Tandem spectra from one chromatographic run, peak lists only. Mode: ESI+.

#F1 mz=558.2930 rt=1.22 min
strong (>30%): 499.227 558.290
medium (5-30%): 162.956 319.196 502.262
weak (<5%): 86.100 104.108 337.278

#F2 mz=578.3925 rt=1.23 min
strong (>30%): 184.072 520.342
medium (5-30%): 395.092 479.190 561.284 578.400
weak (<5%): 195.034

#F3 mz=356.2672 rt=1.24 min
strong (>30%): 227.125 321.316 339.228 339.295 356.263
medium (5-30%): 58.080 119.087 165.090 253.138 293.238

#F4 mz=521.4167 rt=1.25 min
strong (>30%): 184.073
medium (5-30%): 104.108 125.000 185.076 503.333
weak (<5%): 86.099 105.111

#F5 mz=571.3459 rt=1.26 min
strong (>30%): 571.347
medium (5-30%): 184.072 186.080 511.306 530.129
weak (<5%): 185.090 187.083 195.039 511.207 553.320

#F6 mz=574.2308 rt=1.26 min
strong (>30%): 574.233
medium (5-30%): 176.011 204.043 368.064
weak (<5%): 135.033 147.086 184.075 195.036 274.087 290.070

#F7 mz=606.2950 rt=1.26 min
strong (>30%): 547.223 606.292
medium (5-30%): 104.109 217.019 367.193
weak (<5%): 86.106 175.007 218.018 411.051

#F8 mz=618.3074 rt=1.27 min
strong (>30%): 618.307
medium (5-30%): 319.195 455.183 502.261 558.285
weak (<5%): 104.109 162.947 439.199 443.188 499.208

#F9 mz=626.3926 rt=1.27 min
strong (>30%): 568.341
medium (5-30%): 104.110 184.074 550.336 566.306
weak (<5%): 237.083 503.198 510.292

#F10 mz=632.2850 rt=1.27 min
strong (>30%): 632.285
medium (5-30%): 59.066 574.217

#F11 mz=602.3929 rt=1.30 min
strong (>30%): 544.339
medium (5-30%): 184.073 526.328 602.400
weak (<5%): 104.107 486.282 542.275

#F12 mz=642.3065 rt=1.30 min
strong (>30%): 582.287 642.308
medium (5-30%): 343.196 479.192 526.260 526.276
weak (<5%): 136.931 236.984 467.181 582.328

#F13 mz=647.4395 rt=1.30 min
strong (>30%): 647.444
medium (5-30%): 104.107 550.313 587.297 629.279
weak (<5%): 217.019 498.745 502.246 558.284

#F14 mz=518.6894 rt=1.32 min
strong (>30%): 184.070 184.080 500.367 500.387

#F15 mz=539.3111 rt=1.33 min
strong (>30%): 539.315
medium (5-30%): 104.108 439.190 443.259 455.185 502.327 509.779
weak (<5%): 240.102 337.279 502.251

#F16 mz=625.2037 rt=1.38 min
strong (>30%): 195.037
medium (5-30%): 116.968 237.083 413.026 431.108 484.249 625.207
weak (<5%): 134.977 371.055 564.173

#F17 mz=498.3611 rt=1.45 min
strong (>30%): 184.074 185.077 186.078
medium (5-30%): 125.001 480.330
weak (<5%): 86.098

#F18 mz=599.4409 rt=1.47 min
strong (>30%): 599.438
medium (5-30%): 104.109 184.073 515.324 539.311 558.367 597.515
weak (<5%): 195.053 273.179 581.344

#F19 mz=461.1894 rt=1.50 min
strong (>30%): 232.979 461.192
medium (5-30%): 340.899
weak (<5%): 267.118

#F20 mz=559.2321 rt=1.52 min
strong (>30%): 542.207
medium (5-30%): 297.124 335.180 353.187 430.084 486.142 559.235
weak (<5%): 223.051 271.207 279.117

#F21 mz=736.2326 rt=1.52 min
strong (>30%): 195.036
medium (5-30%): 105.118 116.968 515.812 736.242
weak (<5%): 184.075

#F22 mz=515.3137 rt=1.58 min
strong (>30%): 515.315
medium (5-30%): 104.109 184.074 431.189 478.330 485.774
weak (<5%): 125.002 162.948 313.273 419.194

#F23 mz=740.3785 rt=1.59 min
strong (>30%): 546.353
medium (5-30%): 184.077 528.362 740.380
weak (<5%): 431.182 515.333 722.470

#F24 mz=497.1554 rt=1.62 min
strong (>30%): 184.073 478.331
medium (5-30%): 86.097 104.109 125.000 185.077 258.112 313.276 479.331 494.793

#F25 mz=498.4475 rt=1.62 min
strong (>30%): 184.073 185.077 186.078 480.335
medium (5-30%): 86.098 104.108 105.111 125.000 315.281 496.769

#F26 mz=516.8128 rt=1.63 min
strong (>30%): 479.339 516.820
medium (5-30%): 104.107 314.278 346.009 480.313 480.341
weak (<5%): 104.111 104.121

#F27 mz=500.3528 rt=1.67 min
strong (>30%): 458.154 500.353
medium (5-30%): 184.075 186.080 250.983 482.348
weak (<5%): 104.107 187.080 317.289 440.173

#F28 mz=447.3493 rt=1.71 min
strong (>30%): 195.035 447.346
medium (5-30%): 59.066 253.091 411.319 429.333
weak (<5%): 116.972 249.184 391.126 401.344

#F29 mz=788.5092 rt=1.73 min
strong (>30%): 788.507
medium (5-30%): 594.374 728.281 728.315
weak (<5%): 184.069 544.336 728.380 730.459 752.466 770.453

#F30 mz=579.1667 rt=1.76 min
strong (>30%): 549.157 579.164
medium (5-30%): 117.012 279.116 335.179 433.165
weak (<5%): 433.145 433.205 467.050 523.126

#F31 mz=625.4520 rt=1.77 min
strong (>30%): 625.455
medium (5-30%): 104.108
weak (<5%): 184.075 185.073 237.085 528.323 541.332 584.265 623.469

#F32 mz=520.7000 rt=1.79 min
strong (>30%): 104.108 184.073 461.257 502.326
medium (5-30%): 124.999 404.350 457.181 466.383 484.385 502.393

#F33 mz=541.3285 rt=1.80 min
strong (>30%): 541.331
medium (5-30%): 104.108 339.286 457.200 504.344 511.789
weak (<5%): 321.209 500.210 504.281 523.447

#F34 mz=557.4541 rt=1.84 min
strong (>30%): 557.455
medium (5-30%): 195.040 497.240 521.440 522.430 539.450
weak (<5%): 441.177 461.376 497.260 540.428

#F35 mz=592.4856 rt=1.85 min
strong (>30%): 279.232 557.454
medium (5-30%): 277.216 295.225 398.239 461.370 532.345 539.444 574.454 575.468

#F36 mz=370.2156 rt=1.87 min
strong (>30%): 370.216
medium (5-30%): 72.082
weak (<5%): 132.102 176.073 296.113

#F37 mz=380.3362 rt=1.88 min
strong (>30%): 320.198 363.311
medium (5-30%): 319.195 338.206 380.340
weak (<5%): 89.061 149.025 195.123 321.196 337.199

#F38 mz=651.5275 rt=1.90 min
strong (>30%): 651.529
medium (5-30%): 59.066 104.108 184.071 217.020 319.196 457.327
weak (<5%): 456.127 475.120 591.358

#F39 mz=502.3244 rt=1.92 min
strong (>30%): 441.239 441.977 443.254 443.275 459.251
medium (5-30%): 120.966

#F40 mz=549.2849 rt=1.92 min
strong (>30%): 549.286
medium (5-30%): 59.064
weak (<5%): 104.108 184.073 185.076 229.001 435.166 490.242 490.259 531.361

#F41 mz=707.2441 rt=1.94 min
strong (>30%): 427.013 457.152 513.215 707.248
medium (5-30%): 217.019 445.029
weak (<5%): 232.981 324.916 342.918 427.036

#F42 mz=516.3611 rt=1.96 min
strong (>30%): 457.290 516.361
medium (5-30%): 104.109 184.074 413.261
weak (<5%): 124.998 161.017 327.288 333.295 460.156

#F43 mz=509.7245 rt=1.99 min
strong (>30%): 184.073 492.346
medium (5-30%): 104.108

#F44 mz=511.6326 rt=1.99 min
strong (>30%): 184.074 493.347
medium (5-30%): 86.099 104.109 105.112 125.000 185.077 509.741
weak (<5%): 327.291 328.292

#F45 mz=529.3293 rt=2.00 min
strong (>30%): 529.326
medium (5-30%): 104.108 184.075 240.101 327.285 473.132 492.344
weak (<5%): 433.267 445.214 499.791

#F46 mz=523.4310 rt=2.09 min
strong (>30%): 184.073 487.402 505.345 505.424 523.435
medium (5-30%): 104.108 185.078 321.029 469.411 505.365

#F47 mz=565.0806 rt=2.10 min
strong (>30%): 371.053
medium (5-30%): 195.036 310.997 329.007 565.087
weak (<5%): 116.969 268.949 353.043

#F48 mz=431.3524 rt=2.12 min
strong (>30%): 195.036 237.083
medium (5-30%): 116.968 413.344
weak (<5%): 134.984 159.024 199.146 236.181 239.257 403.365

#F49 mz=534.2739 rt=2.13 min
strong (>30%): 433.153 534.271
medium (5-30%): 321.023 377.095 489.212
weak (<5%): 245.000 279.116 431.784 478.211

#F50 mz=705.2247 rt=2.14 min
strong (>30%): 217.018 511.198 705.226
medium (5-30%): 455.138
weak (<5%): 509.594 649.168

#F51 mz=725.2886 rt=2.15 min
strong (>30%): 237.082 725.285
medium (5-30%): 116.973 195.036 427.010 621.027 621.052 665.127
weak (<5%): 531.372

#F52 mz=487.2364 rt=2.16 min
strong (>30%): 235.113 281.073 427.011 487.241
medium (5-30%): 146.875 151.053 217.108 232.987 324.905 427.036

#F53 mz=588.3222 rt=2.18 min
strong (>30%): 433.154 588.319
medium (5-30%): 195.031 195.040 196.038 394.077 503.236 528.308 531.116 532.126

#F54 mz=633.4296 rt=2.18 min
strong (>30%): 573.414
medium (5-30%): 295.194 299.139 515.236 573.284 573.360 616.180
weak (<5%): 195.036 551.428 591.424

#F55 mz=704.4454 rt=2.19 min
strong (>30%): 704.448
medium (5-30%): 184.074 510.224 510.346 644.316 644.382
weak (<5%): 510.197 541.213 652.922 663.401

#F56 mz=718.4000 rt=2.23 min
strong (>30%): 184.073 524.369
medium (5-30%): 659.336 677.376 682.287
weak (<5%): 506.358 658.208 658.326 700.419 716.111

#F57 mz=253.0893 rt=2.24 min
strong (>30%): 59.064 116.969 195.036
medium (5-30%): 134.979 253.092
weak (<5%): 88.938 114.953 152.990

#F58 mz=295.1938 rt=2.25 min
strong (>30%): 295.195
medium (5-30%): 116.969 195.038 237.083
weak (<5%): 56.969 71.953 153.024 183.076 211.101 225.111

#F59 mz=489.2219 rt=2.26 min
strong (>30%): 489.222
medium (5-30%): 148.888 232.983 294.999
weak (<5%): 146.869 195.036 232.998 250.993 294.988

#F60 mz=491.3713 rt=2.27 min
strong (>30%): 195.036 491.373
medium (5-30%): 232.998 233.985 235.077 431.121 433.273
weak (<5%): 114.955 211.123 447.355

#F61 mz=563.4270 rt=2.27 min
strong (>30%): 563.429
medium (5-30%): 339.251
weak (<5%): 59.065 195.033 283.181 283.197 503.180 504.250 504.267 545.385

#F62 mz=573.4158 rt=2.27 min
strong (>30%): 573.417
medium (5-30%): 195.039 453.187 513.209
weak (<5%): 217.019 314.982 413.296 471.185 513.332 531.336

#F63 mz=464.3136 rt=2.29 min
strong (>30%): 464.319
medium (5-30%): 223.194 303.181 447.354
weak (<5%): 195.034

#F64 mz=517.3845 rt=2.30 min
strong (>30%): 517.389
medium (5-30%): 405.138 411.100 461.186 461.217
weak (<5%): 57.072 237.140 405.123

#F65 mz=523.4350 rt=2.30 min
strong (>30%): 184.073 505.430 523.441
medium (5-30%): 104.106 195.038 461.756 463.167 463.318 505.359 506.364

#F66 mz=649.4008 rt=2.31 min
strong (>30%): 649.407
medium (5-30%): 184.073 589.266 608.405
weak (<5%): 231.109 319.195 455.364 524.373

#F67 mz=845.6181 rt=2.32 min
strong (>30%): 651.440 845.630
medium (5-30%): 104.109 184.072 195.040 411.080 546.358 650.429 651.316 785.415

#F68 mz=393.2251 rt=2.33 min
strong (>30%): 149.024 393.224
medium (5-30%): 71.088 314.980 376.256
weak (<5%): 59.063 195.033 311.180

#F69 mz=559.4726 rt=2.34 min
strong (>30%): 559.473
medium (5-30%): 523.444
weak (<5%): 59.068 263.239 305.245 342.305 343.260 475.386 488.299 541.478

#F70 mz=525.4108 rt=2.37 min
strong (>30%): 184.074 507.365
medium (5-30%): 104.108 105.111 125.001 185.077 342.309 523.715
weak (<5%): 86.099 448.292

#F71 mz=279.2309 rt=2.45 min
strong (>30%): 149.023 201.047
medium (5-30%): 205.088 279.231
weak (<5%): 81.072 95.088 98.976 121.028 158.997 159.039

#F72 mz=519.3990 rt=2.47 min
strong (>30%): 519.398
medium (5-30%): 459.215 460.241 501.406
weak (<5%): 104.105 232.984 236.980 239.184

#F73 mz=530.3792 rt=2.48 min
strong (>30%): 530.380
medium (5-30%): 321.212 427.280 471.304
weak (<5%): 104.108 161.024 341.307 471.336 489.180 489.201

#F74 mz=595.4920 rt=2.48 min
strong (>30%): 401.192 559.469 577.481 595.489
medium (5-30%): 279.235 391.360 405.366 435.350 535.240 560.471

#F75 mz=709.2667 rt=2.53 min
strong (>30%): 427.011 709.265
medium (5-30%): 232.981 324.907 445.022
weak (<5%): 342.917 515.234

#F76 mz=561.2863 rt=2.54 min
strong (>30%): 479.194 520.264 561.284
medium (5-30%): 59.064 59.071 501.272
weak (<5%): 59.075

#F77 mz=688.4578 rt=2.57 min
strong (>30%): 184.074 688.457
weak (<5%): 184.097 227.136 470.242 483.362 647.430 653.465

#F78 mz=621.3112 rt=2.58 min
strong (>30%): 427.010 621.317
medium (5-30%): 165.034 353.192 445.023 560.956 565.240 603.030
weak (<5%): 324.907 561.195

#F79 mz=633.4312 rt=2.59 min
strong (>30%): 195.038 299.143 353.200 571.200 592.465
medium (5-30%): 355.215 355.231 571.179 597.404 615.443

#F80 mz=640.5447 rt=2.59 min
strong (>30%): 584.253
medium (5-30%): 339.030 395.092 527.188 528.190 583.252
weak (<5%): 338.028 396.097 471.124 472.126

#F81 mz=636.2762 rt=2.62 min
strong (>30%): 581.240
medium (5-30%): 337.030 339.880 371.872 441.981 525.193 618.014 621.241 621.276
weak (<5%): 617.996

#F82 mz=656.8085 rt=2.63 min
strong (>30%): 637.305 639.311
medium (5-30%): 526.185 527.187 581.242 582.240 583.249 654.324 656.813
weak (<5%): 525.179

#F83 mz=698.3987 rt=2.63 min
strong (>30%): 582.247 638.309
medium (5-30%): 526.181 581.242 637.305
weak (<5%): 525.180

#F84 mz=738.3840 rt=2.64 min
strong (>30%): 637.306 738.387
medium (5-30%): 102.092 525.189 581.243
weak (<5%): 102.105 102.128 720.303 721.349 736.089

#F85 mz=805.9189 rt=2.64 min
strong (>30%): 581.248 637.305 797.401 805.919
medium (5-30%): 321.214 525.192 637.366 656.282
weak (<5%): 393.083 469.133

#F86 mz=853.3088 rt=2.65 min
strong (>30%): 217.018 659.286 853.315
weak (<5%): 657.219

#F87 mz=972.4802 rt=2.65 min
strong (>30%): 637.305
medium (5-30%): 581.243 654.333 972.484
weak (<5%): 525.177

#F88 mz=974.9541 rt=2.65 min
strong (>30%): 637.304 659.287 974.950
medium (5-30%): 581.241 639.310 654.335 966.441
weak (<5%): 525.184 582.241 638.307

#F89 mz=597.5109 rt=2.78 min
strong (>30%): 404.361 544.371
medium (5-30%): 137.060 138.064 403.357 469.362 561.493 579.499
weak (<5%): 428.359 562.489

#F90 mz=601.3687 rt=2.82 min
strong (>30%): 601.364
medium (5-30%): 541.256

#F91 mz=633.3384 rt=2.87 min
strong (>30%): 633.340
medium (5-30%): 59.065 59.075 116.972 355.207 571.164
weak (<5%): 195.032 434.078

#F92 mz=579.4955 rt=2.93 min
strong (>30%): 579.490
medium (5-30%): 543.493 561.478 561.502
weak (<5%): 59.064 95.084 167.145 561.519

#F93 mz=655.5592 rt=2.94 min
strong (>30%): 655.560
medium (5-30%): 59.063 444.347 462.362 582.242 638.303 638.329
weak (<5%): 59.079 444.320 653.357

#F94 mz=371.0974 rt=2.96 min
strong (>30%): 116.969 195.038
medium (5-30%): 184.858 250.971 266.998 267.017 268.952 311.000 329.006 355.066

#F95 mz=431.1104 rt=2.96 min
strong (>30%): 195.036 237.083
medium (5-30%): 116.970
weak (<5%): 134.978 237.108

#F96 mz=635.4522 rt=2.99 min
strong (>30%): 635.460
medium (5-30%): 355.214
weak (<5%): 59.067 355.230

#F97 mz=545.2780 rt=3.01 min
strong (>30%): 229.002 435.169 545.277
medium (5-30%): 165.032 183.039 379.105 435.213
weak (<5%): 144.945 195.039

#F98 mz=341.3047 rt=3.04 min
strong (>30%): 263.239 281.245 341.301
medium (5-30%): 59.062 67.055 71.088 83.090 85.068 233.035 245.230

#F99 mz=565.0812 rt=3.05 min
strong (>30%): 371.053
medium (5-30%): 195.036 310.995 329.006 565.082
weak (<5%): 116.969 268.952 353.044

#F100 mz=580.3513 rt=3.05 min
strong (>30%): 195.036
medium (5-30%): 116.973 580.350

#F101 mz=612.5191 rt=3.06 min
strong (>30%): 151.075 279.228 417.372 418.372 419.386 484.392 559.386 577.485 595.477
medium (5-30%): 152.076

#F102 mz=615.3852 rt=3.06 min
strong (>30%): 615.381
weak (<5%): 199.021

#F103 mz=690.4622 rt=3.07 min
strong (>30%): 690.472
medium (5-30%): 184.073
weak (<5%): 86.105

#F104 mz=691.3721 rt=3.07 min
strong (>30%): 631.348 691.370
medium (5-30%): 184.075 455.322 571.355 631.152 631.377
weak (<5%): 515.335

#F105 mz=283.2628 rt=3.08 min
strong (>30%): 114.965 227.092 265.244
medium (5-30%): 69.077 114.957 171.020 265.279
weak (<5%): 83.086

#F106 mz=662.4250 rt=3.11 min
strong (>30%): 161.132 263.237 627.382 627.407 662.424
medium (5-30%): 201.128 301.151 347.149 365.155 421.257

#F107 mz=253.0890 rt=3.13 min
strong (>30%): 59.064 116.969 195.035
medium (5-30%): 253.090
weak (<5%): 114.952 134.979

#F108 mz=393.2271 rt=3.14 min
strong (>30%): 149.024
medium (5-30%): 71.094 167.032 195.035 201.053 217.017 352.317 376.267 393.232

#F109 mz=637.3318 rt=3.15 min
strong (>30%): 503.238 577.276 581.247 637.340
medium (5-30%): 232.983 293.004 325.031 517.248 525.188 619.020

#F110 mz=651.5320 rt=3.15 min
strong (>30%): 651.537
medium (5-30%): 367.275 399.298 457.370 633.535
weak (<5%): 184.068 223.019 307.274 399.310

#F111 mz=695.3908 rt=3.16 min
strong (>30%): 351.308 411.028
medium (5-30%): 59.063 184.073 308.929 429.053 579.536 580.546 635.398 635.458

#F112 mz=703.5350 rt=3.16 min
strong (>30%): 184.072

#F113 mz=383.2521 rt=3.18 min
strong (>30%): 323.224
medium (5-30%): 341.236 383.254
weak (<5%): 324.228

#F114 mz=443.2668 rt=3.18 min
strong (>30%): 309.210 443.270
medium (5-30%): 323.228 327.227 383.249
weak (<5%): 131.003

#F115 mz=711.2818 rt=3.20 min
strong (>30%): 427.011 711.285
medium (5-30%): 232.986 324.908 445.021
weak (<5%): 146.875 309.210 366.954 367.278

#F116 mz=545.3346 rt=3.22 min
strong (>30%): 201.046 351.306 545.336
medium (5-30%): 140.986 195.035 219.055 427.004 485.197 485.259

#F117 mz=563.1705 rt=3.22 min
strong (>30%): 563.172
medium (5-30%): 117.010 533.161
weak (<5%): 53.046 75.001 89.022 147.019 343.088

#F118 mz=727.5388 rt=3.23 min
strong (>30%): 667.517
medium (5-30%): 309.212 443.267 727.548
weak (<5%): 327.221 383.244 441.987 443.009 653.487 668.394

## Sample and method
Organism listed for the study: Homo sapiens/Rattus norvegicus
Method: QTOF positive mode
Project: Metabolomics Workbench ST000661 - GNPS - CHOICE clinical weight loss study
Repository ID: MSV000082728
